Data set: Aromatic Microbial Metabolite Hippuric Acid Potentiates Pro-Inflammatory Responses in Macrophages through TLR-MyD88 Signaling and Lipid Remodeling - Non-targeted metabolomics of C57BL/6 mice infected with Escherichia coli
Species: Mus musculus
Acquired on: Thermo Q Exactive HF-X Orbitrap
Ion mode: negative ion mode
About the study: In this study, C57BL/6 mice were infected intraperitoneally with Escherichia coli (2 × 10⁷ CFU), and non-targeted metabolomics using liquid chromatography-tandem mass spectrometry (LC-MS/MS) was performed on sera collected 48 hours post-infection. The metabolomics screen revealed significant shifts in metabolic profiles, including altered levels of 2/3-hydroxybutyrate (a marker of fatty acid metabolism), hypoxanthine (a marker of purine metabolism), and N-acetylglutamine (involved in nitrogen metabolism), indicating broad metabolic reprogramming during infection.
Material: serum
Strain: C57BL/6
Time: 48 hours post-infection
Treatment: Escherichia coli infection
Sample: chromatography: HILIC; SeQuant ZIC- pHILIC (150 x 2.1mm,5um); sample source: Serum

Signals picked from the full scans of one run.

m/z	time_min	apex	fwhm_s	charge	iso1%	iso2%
189.0769	8.94	2.5e5	11	-	-	-
172.9578	8.96	8.7e5	9	-	-	-
377.0021	8.96	4.0e5	15	-	-	-
337.0777	8.96	3.9e5	10	-	-	-
332.9590	8.96	2.3e5	9	-	-	-
298.1134	8.98	6.9e5	6	-	-	-
325.1252	8.98	6.6e5	10	-	-	-
146.0457	8.98	5.0e5	8	-	-	-
390.9815	8.98	3.5e5	9	-	-	-
101.0607	9.00	1.9e6	21	-	-	-
188.0564	9.00	1.7e6	3	-	-	-
194.9058	9.00	8.4e5	9	-	-	-
111.0087	9.00	7.9e5	25	-	-	-
166.0178	9.00	5.2e5	9	-	-	-
192.0231	9.00	5.0e5	25	-	-	-
372.9709	9.00	3.3e5	10	-	-	-
130.0226	9.00	2.6e5	21	-	-	-
127.0512	9.02	3.6e6	4	-	-	-
286.0602	9.02	2.4e6	9	1	7	4
710.8176	9.02	1.9e6	11	2	66	-
73.0294	9.02	1.0e6	27	-	-	-
473.5419	9.02	7.1e5	11	3	72	-
292.0586	9.02	3.5e5	10	-	-	-
619.2587	9.02	3.4e5	10	1	36	-
99.0451	9.02	3.1e5	13	-	-	-
319.0270	9.04	1.3e6	13	-	-	-
286.0027	9.04	4.9e5	10	-	-	-
449.1086	9.04	3.6e5	8	-	-	-
157.0505	9.04	3.1e5	10	-	-	-
262.0569	9.04	2.9e5	9	-	-	-
219.1754	9.05	3.6e6	36	-	-	-
121.0294	9.05	1.9e6	11	-	-	-
145.0573	9.05	9.4e5	10	-	-	-
492.1450	9.05	7.1e5	8	1	23	-
116.0352	9.05	6.8e5	8	-	-	-
506.0447	9.05	5.5e5	9	-	-	-
649.1957	9.05	2.1e5	6	-	-	-
275.0886	9.05	2.1e5	9	-	-	-
174.9566	9.07	2.3e6	17	-	-	-
145.0582	9.07	1.8e6	7	-	-	-
147.0425	9.07	1.1e6	3	-	-	-
145.0516	9.07	6.8e5	8	-	-	-
124.0403	9.07	5.3e5	148	-	-	-
145.0537	9.07	3.5e5	8	-	-	-
214.0486	9.07	3.4e5	10	-	-	-
428.0673	9.07	2.9e5	9	-	-	-
186.0408	9.07	2.8e5	8	-	-	-
82.0298	9.07	2.3e5	11	-	-	-
345.0235	9.07	2.3e5	15	-	-	-
101.0719	9.09	1.1e6	9	-	-	-
167.0437	9.09	1.1e6	19	1	6	-
145.0468	9.09	6.8e5	6	-	-	-
145.0707	9.09	4.6e5	9	-	-	-
481.1641	9.09	3.9e5	10	-	-	-
145.0936	9.09	3.3e5	4	-	-	-
347.0506	9.09	2.6e5	9	-	-	-
109.0406	9.09	2.1e5	10	-	-	-
143.1078	9.11	2.4e6	15	-	-	-
356.1497	9.11	7.5e5	12	1	19	-
107.0250	9.11	4.7e5	9	-	-	-
329.0869	9.11	4.2e5	11	-	-	-
495.1156	9.11	2.9e5	8	-	-	-
131.0006	9.11	2.3e5	4	-	-	-
263.0091	9.13	9.2e5	8	-	-	-
125.0355	9.13	6.4e5	10	-	-	-
493.1201	9.13	5.9e5	9	-	-	-
144.0668	9.13	5.7e5	11	-	-	-
115.9206	9.13	3.6e5	13	-	-	-
170.0458	9.13	3.0e5	10	-	-	-
459.1699	9.13	2.6e5	11	-	-	-
98.0247	9.13	2.5e5	15	-	-	-
423.0011	9.13	2.5e5	12	-	-	-
84.0454	9.13	2.1e5	6	-	-	-
660.2936	9.15	5.3e5	8	2	86	-
439.8595	9.15	4.1e5	7	3	61	-
327.0129	9.15	3.8e5	12	-	-	-
129.0322	9.15	3.6e5	6	-	-	-
144.5544	9.15	3.0e5	9	-	-	-
145.5718	9.15	2.9e5	9	-	-	-
71.0138	9.15	2.8e5	16	-	-	-
138.0196	9.17	3.7e6	22	-	-	-
91.0221	9.17	3.6e6	47	-	-	-
314.0971	9.17	1.6e6	8	1	8	-
231.0623	9.17	3.5e5	9	-	-	-
152.0596	9.18	4.1e6	9	-	-	-
145.0657	9.18	1.1e6	9	-	-	-
103.0530	9.18	5.8e5	8	-	-	-
348.0347	9.18	2.9e5	10	-	-	-
106.0694	9.18	2.8e5	10	-	-	-
321.1303	9.18	2.6e5	9	-	-	-
133.0520	9.18	2.3e5	9	-	-	-
341.1084	9.18	2.3e5	11	-	-	-
111.0451	9.20	1.8e6	10	-	-	-
113.0244	9.20	1.0e6	12	-	-	-
315.0811	9.20	5.6e5	7	-	-	-
243.0622	9.20	5.5e5	8	-	-	-
252.0184	9.20	5.0e5	13	-	-	-
78.9590	9.20	5.0e5	10	-	-	-
188.1040	9.20	3.1e5	9	-	-	-
336.0790	9.20	2.3e5	10	-	-	-
